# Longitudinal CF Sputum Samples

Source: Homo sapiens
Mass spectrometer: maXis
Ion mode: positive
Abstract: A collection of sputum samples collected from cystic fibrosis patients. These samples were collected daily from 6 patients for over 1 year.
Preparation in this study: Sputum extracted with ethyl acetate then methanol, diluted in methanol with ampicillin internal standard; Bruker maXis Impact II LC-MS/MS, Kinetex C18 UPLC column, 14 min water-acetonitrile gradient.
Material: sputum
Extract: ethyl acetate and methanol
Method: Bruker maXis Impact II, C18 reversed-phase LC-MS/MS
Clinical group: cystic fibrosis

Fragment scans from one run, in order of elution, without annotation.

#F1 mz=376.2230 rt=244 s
#m/z (Th)	Rel. Int.
120.077	100
263.139	98
70.060	67
229.154	31
86.091	20
231.113	19
264.142	13
183.147	12
183.111	12
84.040	11
72.076	9
98.056	9
116.066	9
121.080	7
211.140	5

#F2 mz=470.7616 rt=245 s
#m/z (Th)	Rel. Int.
120.077	100
86.092	19
248.161	16
233.164	13
446.264	12
129.099	11
121.080	10
181.098	10
70.060	9
147.112	8
230.148	8
199.106	8
207.112	8
282.146	7
447.262	7
185.091	6
84.076	6
217.137	6
110.068	5
283.148	5
130.084	4
300.156	4
201.123	4
359.194	4
262.164	3
261.159	3
91.050	3
282.106	3
171.114	3
185.162	3

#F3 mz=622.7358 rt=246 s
#m/z (Th)	Rel. Int.
540.004	100
558.020	50
477.987	46
120.076	37
136.072	29
475.993	26
70.061	24
413.976	22
86.093	20
541.009	19
455.990	18
84.041	17
72.074	17
187.101	14
351.175	14
229.153	13
393.966	13
183.147	13
227.105	12
331.958	12
159.076	12
263.145	12
329.961	12
156.073	12

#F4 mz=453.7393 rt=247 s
#m/z (Th)	Rel. Int.
120.077	100
451.232	96
86.091	70
202.081	67
417.244	54
230.076	53
304.161	48
271.177	38
143.042	35
184.070	35
288.202	32
185.055	31
277.117	29
249.123	28
201.124	26
281.112	25
175.118	24
251.113	24
157.059	22
88.035	20
452.234	19
269.125	18
166.084	17
418.247	15
87.051	15
272.179	14
263.106	14
98.020	13
167.043	13
286.157	13
434.205	13
386.166	12
226.120	12
239.103	12
213.049	11
399.236	11

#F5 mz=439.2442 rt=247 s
#m/z (Th)	Rel. Int.
201.122	100
120.078	52
86.092	35
147.111	26
234.124	23
243.107	22
226.083	21
130.083	21
260.200	16
88.034	14
156.101	14
141.100	13
129.101	13
84.076	13
84.040	11
225.099	11
390.176	11
101.066	10
183.112	9
373.155	8
121.080	8
198.086	8
407.270	8
233.165	7
181.058	7
202.128	7
374.152	6
215.116	6
372.165	6
70.059	6
235.110	6
197.101	5
229.154	5
184.098	5
244.115	5
113.104	5

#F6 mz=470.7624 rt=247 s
#m/z (Th)	Rel. Int.
120.077	100
248.161	28
446.262	20
233.165	14
86.091	11
110.068	10
282.148	10
121.079	10
181.096	9
207.110	9
147.109	9
199.113	8
130.081	7
102.051	7
129.098	7
212.142	6
272.142	6
155.114	6
468.363	6
159.080	6
171.110	6
231.125	5
70.060	5
331.192	5

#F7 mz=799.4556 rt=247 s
#m/z (Th)	Rel. Int.
300.157	100
399.226	57
187.107	32
288.155	29
86.093	28
301.160	28
613.354	27
187.069	24
512.307	23
401.214	20
213.160	19
400.228	17
500.268	17
272.159	14
70.061	12
595.341	8
288.115	8
215.143	8
183.148	8
383.226	8
371.230	8
513.318	7
314.207	7
199.109	6
340.147	6
413.255	6
132.099	6
386.169	6
402.208	5
239.182	5
242.149	5
355.194	5
330.164	5
321.171	5
441.206	5

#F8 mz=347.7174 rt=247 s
#m/z (Th)	Rel. Int.
251.151	100
110.068	94
86.092	83
223.155	83
178.131	39
344.173	27
302.160	22
268.175	17
84.040	16
224.158	15
132.099	13
252.153	12
233.139	11
242.149	10
138.062	9
206.128	9
316.178	8
70.061	7
83.056	7
343.189	7
157.128	6
131.115	6
101.067	6
207.110	6
120.081	5
235.155	5
111.071	5
334.196	5
133.096	5
234.151	5
95.057	5
123.053	5
166.061	5
234.125	4

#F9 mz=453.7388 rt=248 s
#m/z (Th)	Rel. Int.
120.078	100
86.092	69
451.233	44
201.121	36
202.081	32
271.179	31
175.117	29
249.125	29
417.247	28
269.124	27
304.162	24
185.055	24
230.077	23
184.068	21
70.059	21
288.204	20
167.046	20
452.236	20
277.120	18
88.035	16
121.082	15
143.042	14
251.113	12
157.057	11
226.117	11
87.049	11
416.196	11
132.099	11
281.114	10
102.050	10
418.253	9
97.035	9
136.070	9
227.101	9
115.047	9
272.181	8

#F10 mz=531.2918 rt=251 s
#m/z (Th)	Rel. Int.
215.138	100
120.078	43
70.060	33
216.142	14
84.039	11
86.092	11
314.144	11
101.066	10
121.081	10
442.209	8
362.210	8
300.152	7
143.115	7
295.177	7
129.101	7
459.234	6
331.169	5
110.065	5
217.137	5
169.140	5
84.074	5
385.183	5
443.222	5
112.085	4
104.051	4
231.112	4
156.080	4
268.137	4
275.128	4
370.248	3
527.307	3
71.064	3
103.049	3
129.066	3
229.120	3
175.073	3

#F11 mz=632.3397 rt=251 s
#m/z (Th)	Rel. Int.
272.175	100
159.089	46
255.150	37
219.134	25
200.140	24
315.166	20
273.178	18
170.057	18
132.098	14
70.059	13
86.093	11
300.172	11
201.127	9
227.156	9
202.081	9
187.087	8
228.161	8
312.175	8
287.173	8
632.348	8
144.079	8
297.162	7
141.099	7
340.165	7
226.157	6
130.061	6
174.091	6
183.146	6
171.114	6
201.104	6
283.145	6
129.097	6
215.142	6
333.174	6
357.191	6
456.238	6

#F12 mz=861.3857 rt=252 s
#m/z (Th)	Rel. Int.
861.385	100
159.089	32
136.073	28
120.077	24
86.092	24
70.059	14
130.063	13
112.083	9
854.137	7
141.101	6
854.641	6
850.131	6
850.631	6
856.883	6
115.083	5
857.130	5
854.394	5
850.378	5
160.093	5
170.058	5
191.118	4
132.077	4
197.103	4
856.626	4
833.111	4
169.095	3
137.076	3
851.372	3
95.056	3
832.865	3
857.376	3
181.095	3
854.881	3
121.079	2
857.627	2
258.120	2
